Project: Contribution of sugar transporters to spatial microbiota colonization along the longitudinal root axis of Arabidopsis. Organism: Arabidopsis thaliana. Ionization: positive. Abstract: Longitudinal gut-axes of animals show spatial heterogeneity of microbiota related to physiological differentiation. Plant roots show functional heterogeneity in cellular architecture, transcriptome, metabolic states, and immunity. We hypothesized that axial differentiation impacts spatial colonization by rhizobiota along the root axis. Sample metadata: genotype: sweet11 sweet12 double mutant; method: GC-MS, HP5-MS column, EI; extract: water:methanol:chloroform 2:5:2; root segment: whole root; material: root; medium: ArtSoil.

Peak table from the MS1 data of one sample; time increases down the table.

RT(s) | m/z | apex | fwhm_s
419 | 100.0 | 2.9e3 | 5
420 | 251.0 | 1.1e4 | 2
420 | 113.0 | 7.7e3 | 2
421 | 142.1 | 2.1e4 | 2
421 | 210.0 | 9.8e3 | 2
421 | 171.0 | 9.0e3 | 2
421 | 114.0 | 4.1e3 | 2
421 | 252.0 | 3.1e3 | 2
421 | 195.0 | 3.1e3 | 2
421 | 99.0 | 3.0e3 | 3
421 | 211.1 | 2.4e4 | 1
421 | 68.0 | 8.2e3 | 2
421 | 212.1 | 6.6e3 | 2
421 | 143.0 | 5.5e3 | 2
421 | 109.0 | 5.2e3 | 2
421 | 156.0 | 5.0e3 | 2
421 | 220.0 | 4.9e3 | 1
421 | 185.0 | 3.5e3 | 2
421 | 120.0 | 2.8e3 | 2
421 | 102.0 | 3.5e3 | 2
421 | 190.0 | 8.5e3 | 1
421 | 133.0 | 6.4e3 | 2
421 | 219.0 | 5.3e3 | 1
421 | 175.0 | 3.8e3 | 2
422 | 173.0 | 4.3e3 | 1
422 | 145.0 | 3.7e3 | 2
422 | 204.0 | 2.8e3 | 1
423 | 205.0 | 3.0e3 | 3
423 | 125.0 | 6.1e3 | 1
423 | 225.0 | 5.2e3 | 1
423 | 169.0 | 4.6e3 | 2
423 | 221.0 | 2.8e3 | 2
426 | 167.0 | 2.4e4 | 2
426 | 150.0 | 6.9e3 | 2
426 | 136.0 | 3.0e3 | 2
429 | 151.0 | 4.0e3 | 2
429 | 165.0 | 3.6e3 | 1
429 | 88.0 | 2.2e4 | 2
429 | 87.1 | 2.1e4 | 1
429 | 115.0 | 1.9e4 | 2
